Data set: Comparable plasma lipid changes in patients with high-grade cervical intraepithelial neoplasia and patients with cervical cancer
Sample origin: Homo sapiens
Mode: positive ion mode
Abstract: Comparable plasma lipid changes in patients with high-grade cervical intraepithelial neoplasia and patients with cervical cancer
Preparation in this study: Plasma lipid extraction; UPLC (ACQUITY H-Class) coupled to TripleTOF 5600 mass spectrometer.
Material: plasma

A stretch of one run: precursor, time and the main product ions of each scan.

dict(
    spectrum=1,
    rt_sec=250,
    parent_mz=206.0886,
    m_z=[150.0267, 150.0233, 149.0212, 146.9176, 206.0889, 150.0198, 121.0288, 57.0704],
    ab=[100, 90, 47, 21, 21, 16, 10, 5]
)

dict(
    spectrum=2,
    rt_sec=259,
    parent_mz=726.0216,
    m_z=[726.0187, 723.7782, 85.1012],
    ab=[100, 10, 5]
)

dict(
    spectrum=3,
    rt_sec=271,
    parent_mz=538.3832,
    m_z=[538.3809, 538.3875, 521.1266, 521.1362, 536.7757, 221.0903, 505.1054],
    ab=[100, 81, 14, 10, 7, 7, 7]
)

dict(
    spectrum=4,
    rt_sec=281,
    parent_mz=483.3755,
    m_z=[483.3771, 474.8600, 474.8693, 474.8539, 474.8847, 474.8754, 475.3712, 133.0898, 466.3363, 475.3620],
    ab=[100, 15, 13, 10, 10, 8, 8, 5, 5, 5]
)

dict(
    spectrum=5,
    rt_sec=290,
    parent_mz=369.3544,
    m_z=[369.3521, 59.0610],
    ab=[100, 5]
)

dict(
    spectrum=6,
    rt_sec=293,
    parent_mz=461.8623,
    m_z=[445.1248, 445.1128, 461.8681, 461.8590, 445.1337, 429.0826, 453.3480],
    ab=[100, 79, 53, 37, 31, 26, 21]
)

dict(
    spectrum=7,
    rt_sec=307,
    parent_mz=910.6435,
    m_z=[910.6462, 475.3400],
    ab=[100, 4]
)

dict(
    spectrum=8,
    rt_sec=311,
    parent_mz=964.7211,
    m_z=[964.7076, 964.7208, 964.7339, 610.7380, 729.5504, 840.8625, 842.8508, 861.9288, 902.5368, 902.8000, 903.0887, 903.3519, 903.7384, 904.9153],
    ab=[100, 74, 52, 5, 5, 5, 5, 5, 5, 5, 5, 5, 5, 5]
)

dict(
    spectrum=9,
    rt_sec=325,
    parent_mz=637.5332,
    m_z=[637.5361, 637.5254, 628.9568, 629.4388],
    ab=[100, 55, 17, 11]
)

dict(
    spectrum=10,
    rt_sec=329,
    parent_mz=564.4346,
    m_z=[564.4300, 564.4401, 104.1093, 520.9008, 562.6892],
    ab=[100, 74, 8, 8, 8]
)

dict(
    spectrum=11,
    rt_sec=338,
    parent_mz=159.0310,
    m_z=[98.9742, 98.9770, 159.0291, 54.9914, 58.0298, 54.9872, 99.9761, 99.0135, 114.0706],
    ab=[100, 93, 22, 10, 6, 6, 6, 3, 3]
)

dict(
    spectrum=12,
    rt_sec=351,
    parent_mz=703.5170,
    m_z=[703.5162, 703.5088, 703.5013, 703.5237, 704.0148, 703.4901, 704.0035, 703.5425, 703.9848, 703.4788, 703.4376, 703.5575, 703.9773, 703.8798],
    ab=[100, 85, 65, 60, 45, 40, 40, 35, 30, 25, 20, 20, 20, 10]
)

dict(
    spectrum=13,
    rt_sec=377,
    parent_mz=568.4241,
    m_z=[568.4180, 568.4315, 568.4247, 551.4578, 476.3694, 430.3269, 476.3633, 508.2156, 566.6576],
    ab=[100, 76, 74, 16, 10, 5, 5, 5, 5]
)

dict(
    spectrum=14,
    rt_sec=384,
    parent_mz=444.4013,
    m_z=[427.3803, 427.3716, 427.3862, 427.3920, 444.4001, 185.1148, 427.3628, 427.3979, 185.1225, 185.1090, 297.2419, 203.1220, 315.2499],
    ab=[100, 65, 56, 34, 28, 25, 25, 19, 16, 13, 13, 9, 9]
)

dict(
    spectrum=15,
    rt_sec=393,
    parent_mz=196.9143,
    m_z=[196.9159, 196.9120, 155.0788, 113.0302, 62.9854, 71.0506],
    ab=[100, 60, 30, 20, 10, 10]
)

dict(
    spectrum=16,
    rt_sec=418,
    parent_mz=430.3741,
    m_z=[430.3744, 59.0633],
    ab=[100, 7]
)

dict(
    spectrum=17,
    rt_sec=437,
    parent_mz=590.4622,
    m_z=[590.4631, 590.4562, 59.0612, 445.2738, 462.0290, 466.9315, 484.0701, 488.2570, 503.0027, 528.9161],
    ab=[100, 85, 5, 5, 5, 5, 5, 5, 5, 5]
)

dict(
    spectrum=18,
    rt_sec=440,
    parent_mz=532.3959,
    m_z=[532.4012, 532.3947, 532.3882, 515.4041, 530.7464, 59.0653, 97.1022, 450.9289],
    ab=[100, 60, 20, 13, 13, 7, 7, 7]
)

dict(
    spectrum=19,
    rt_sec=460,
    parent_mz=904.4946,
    m_z=[904.4975, 904.5060, 887.5593, 627.5161],
    ab=[100, 75, 59, 43]
)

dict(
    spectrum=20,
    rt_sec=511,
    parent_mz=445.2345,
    m_z=[445.2280, 445.2369, 59.0663, 59.0598, 163.1440, 341.0201, 427.3594],
    ab=[100, 82, 14, 10, 7, 7, 7]
)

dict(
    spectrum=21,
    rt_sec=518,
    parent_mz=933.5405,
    m_z=[933.5492, 933.5276, 933.5406, 933.5622, 933.5708, 933.5147, 933.4844, 933.5967, 933.6140, 933.6312, 933.6572, 933.6830, 933.7435, 933.9810],
    ab=[100, 59, 56, 44, 33, 29, 11, 11, 11, 7, 7, 7, 7, 4]
)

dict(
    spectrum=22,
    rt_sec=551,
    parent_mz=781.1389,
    m_z=[758.5510, 184.0712],
    ab=[100, 50]
)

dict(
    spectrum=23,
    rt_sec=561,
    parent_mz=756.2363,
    m_z=[184.0655, 731.5865, 734.2602, 738.4738, 747.9994, 753.5703],
    ab=[100, 50, 50, 50, 50, 50]
)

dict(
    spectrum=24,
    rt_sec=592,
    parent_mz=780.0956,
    m_z=[780.0968, 780.0889, 780.1047, 775.6006, 753.6212, 775.5809, 753.5979],
    ab=[100, 88, 63, 50, 44, 44, 37]
)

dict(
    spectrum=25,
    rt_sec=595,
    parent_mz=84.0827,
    m_z=[84.0827, 84.0905, 84.0763, 84.0452],
    ab=[100, 35, 25, 5]
)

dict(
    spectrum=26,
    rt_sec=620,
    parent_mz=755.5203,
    m_z=[755.6007, 755.6318, 755.6162, 755.6085, 755.6395, 755.5269, 755.5347, 755.5813, 755.5153, 755.5541, 755.5463, 755.5735, 755.4648, 755.4919],
    ab=[100, 97, 93, 83, 59, 47, 44, 34, 31, 31, 27, 24, 10, 10]
)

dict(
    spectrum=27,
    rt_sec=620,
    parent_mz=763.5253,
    m_z=[763.5170, 763.5366, 763.5287, 101.1085, 101.0730, 386.2773],
    ab=[100, 76, 53, 23, 11, 11]
)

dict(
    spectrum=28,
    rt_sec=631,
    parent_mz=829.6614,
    m_z=[771.6122, 829.6553, 829.6634, 771.6005, 771.6318, 771.6240, 771.5808, 829.6716, 770.6157],
    ab=[100, 94, 91, 62, 62, 58, 57, 54, 12]
)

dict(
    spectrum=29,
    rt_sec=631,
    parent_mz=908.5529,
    m_z=[908.5417, 908.5545, 850.6680],
    ab=[100, 85, 15]
)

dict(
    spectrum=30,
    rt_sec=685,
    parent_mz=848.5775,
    m_z=[848.5671, 790.6050, 790.6249, 790.6130, 848.5795, 790.5970, 790.5851],
    ab=[100, 67, 67, 62, 56, 52, 41]
)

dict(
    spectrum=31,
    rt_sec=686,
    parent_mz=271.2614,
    m_z=[271.2629, 271.2583, 186.1627, 57.0751, 111.1131, 117.0722, 117.0860, 117.0936, 142.0863, 153.1253, 229.8330, 253.2111, 253.9760, 254.1832],
    ab=[100, 91, 9, 4, 4, 4, 4, 4, 4, 4, 4, 4, 4, 4]
)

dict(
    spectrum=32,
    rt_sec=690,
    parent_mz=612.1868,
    m_z=[612.1783, 612.1853, 357.0690, 89.0606],
    ab=[100, 86, 9, 4]
)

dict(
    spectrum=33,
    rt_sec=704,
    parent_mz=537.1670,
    m_z=[537.1655, 537.1721, 520.1338, 281.0556, 282.0560, 504.1217],
    ab=[100, 63, 22, 11, 11, 8]
)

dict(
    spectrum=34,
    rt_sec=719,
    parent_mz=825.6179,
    m_z=[825.6109, 825.6190, 184.0749],
    ab=[100, 61, 5]
)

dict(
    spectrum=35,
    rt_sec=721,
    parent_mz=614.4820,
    m_z=[614.4866, 614.4760, 59.0601, 483.0250, 491.0665, 492.2350, 503.6892, 527.4276, 552.7549, 554.8330],
    ab=[100, 53, 5, 5, 5, 5, 5, 5, 5, 5]
)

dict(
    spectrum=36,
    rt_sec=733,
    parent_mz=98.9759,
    m_z=[98.9755, 98.9783, 54.9872, 80.9713, 80.9802, 57.0599, 58.0718],
    ab=[100, 52, 19, 6, 4, 4, 4]
)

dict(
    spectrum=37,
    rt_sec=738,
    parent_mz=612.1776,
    m_z=[612.1848, 612.1708, 612.1953, 612.1568, 612.1777, 612.4959, 612.5379, 612.5099, 612.5554, 612.4785, 612.5483, 611.8947, 612.3386],
    ab=[100, 70, 60, 50, 45, 34, 30, 20, 20, 15, 15, 10, 10]
)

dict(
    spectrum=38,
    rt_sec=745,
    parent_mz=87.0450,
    m_z=[87.0478, 87.0452, 59.0525, 59.0470, 59.0688, 70.0703],
    ab=[100, 87, 69, 27, 14, 14]
)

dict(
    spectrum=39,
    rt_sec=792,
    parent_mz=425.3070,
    m_z=[425.3094, 425.3007, 416.3015, 59.0612, 59.0709, 366.9453],
    ab=[100, 47, 10, 5, 5, 5]
)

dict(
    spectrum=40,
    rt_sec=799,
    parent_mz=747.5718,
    m_z=[747.5668, 747.5822, 606.5488, 606.5593, 606.5697, 606.5314, 606.5767],
    ab=[100, 82, 17, 14, 14, 9, 9]
)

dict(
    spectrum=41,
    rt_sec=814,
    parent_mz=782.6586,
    m_z=[782.6513, 782.6671, 764.6332, 764.6488, 764.6176, 764.6254, 764.6566, 602.5778],
    ab=[100, 62, 46, 46, 38, 38, 31, 23]
)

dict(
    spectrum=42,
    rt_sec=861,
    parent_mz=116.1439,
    m_z=[116.1425, 74.0991, 72.0832],
    ab=[100, 15, 1]
)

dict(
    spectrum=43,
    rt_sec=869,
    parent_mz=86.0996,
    m_z=[86.0959, 86.0985, 86.1012, 58.0652, 57.8953],
    ab=[100, 72, 55, 11, 5]
)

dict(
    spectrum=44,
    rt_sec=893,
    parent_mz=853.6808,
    m_z=[853.7112, 853.6782, 853.6906, 853.6988, 853.6534, 853.6451, 853.7318, 853.5461, 853.4635, 853.7607, 853.6163, 853.4511, 853.5709, 853.5956],
    ab=[100, 80, 77, 66, 60, 28, 21, 20, 17, 15, 14, 10, 10, 10]
)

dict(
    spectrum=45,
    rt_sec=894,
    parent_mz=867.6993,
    m_z=[867.7057, 867.6891, 867.6974, 293.2293],
    ab=[100, 53, 52, 4]
)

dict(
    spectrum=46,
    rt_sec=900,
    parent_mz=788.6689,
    m_z=[788.6167, 788.6088, 788.6603, 788.6802, 788.6683, 788.5929, 788.6445, 788.6365, 788.5850, 788.5294, 788.5651, 788.7079, 788.7198, 788.4461],
    ab=[100, 90, 90, 68, 63, 52, 48, 42, 31, 21, 21, 21, 16, 10]
)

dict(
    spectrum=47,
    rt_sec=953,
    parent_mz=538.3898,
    m_z=[538.3897, 538.3831, 505.1107, 521.1158, 536.7321, 505.1012],
    ab=[100, 59, 14, 11, 7, 7]
)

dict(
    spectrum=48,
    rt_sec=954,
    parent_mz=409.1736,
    m_z=[409.1713, 409.1770, 59.0632, 149.0264, 244.9492, 349.1622, 351.1742, 392.2813],
    ab=[100, 58, 16, 16, 16, 16, 16, 16]
)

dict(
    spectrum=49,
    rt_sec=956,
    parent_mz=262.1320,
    m_z=[262.1326, 262.1303, 262.1281, 262.1349, 118.9705, 135.0725, 160.9860, 169.1284, 172.1701, 174.0364, 177.0240, 179.0770, 183.1671, 192.0649],
    ab=[100, 77, 50, 38, 4, 4, 4, 4, 4, 4, 4, 4, 4, 4]
)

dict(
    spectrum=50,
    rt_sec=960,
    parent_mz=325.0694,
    m_z=[325.0738, 325.0687, 59.0609],
    ab=[100, 89, 5]
)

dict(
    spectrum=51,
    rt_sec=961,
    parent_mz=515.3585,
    m_z=[457.2999, 457.3150, 515.3625, 329.2137, 515.3529, 329.2060, 457.3210, 143.0151, 329.2291],
    ab=[100, 50, 45, 40, 40, 35, 35, 30, 26]
)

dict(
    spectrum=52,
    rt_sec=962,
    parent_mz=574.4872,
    m_z=[574.4801, 59.0631, 59.0707, 279.1538],
    ab=[100, 17, 11, 11]
)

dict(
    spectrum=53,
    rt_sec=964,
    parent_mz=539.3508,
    m_z=[539.3455, 539.3521, 522.1208],
    ab=[100, 100, 36]
)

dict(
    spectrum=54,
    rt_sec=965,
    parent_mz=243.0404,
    m_z=[243.0396, 183.0212, 243.0440, 141.9928, 141.9962, 141.9996, 165.9950, 184.9915, 124.9726, 184.9857, 187.1462, 113.0613],
    ab=[100, 76, 51, 24, 19, 19, 19, 16, 14, 14, 14, 11]
)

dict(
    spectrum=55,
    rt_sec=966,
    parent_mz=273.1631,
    m_z=[273.1669, 215.0003, 59.0643],
    ab=[100, 21, 10]
)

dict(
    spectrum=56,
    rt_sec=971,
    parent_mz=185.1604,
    m_z=[185.1631, 84.0773, 84.0824, 84.0863, 170.0908, 142.9411],
    ab=[100, 17, 17, 13, 13, 9]
)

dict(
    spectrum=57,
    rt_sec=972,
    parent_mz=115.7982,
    m_z=[74.0981, 72.0822],
    ab=[100, 6]
)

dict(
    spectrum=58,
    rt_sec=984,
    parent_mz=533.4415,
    m_z=[516.4238, 533.4343, 516.4078, 516.4142, 516.3981, 516.4335, 330.2164],
    ab=[100, 84, 72, 64, 55, 40, 20]
)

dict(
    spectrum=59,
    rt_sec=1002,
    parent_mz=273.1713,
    m_z=[273.1712, 214.9999, 215.0082, 59.0631],
    ab=[100, 28, 14, 9]
)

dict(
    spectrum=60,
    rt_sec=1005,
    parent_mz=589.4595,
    m_z=[589.4554, 59.0666, 311.2459],
    ab=[100, 10, 10]
)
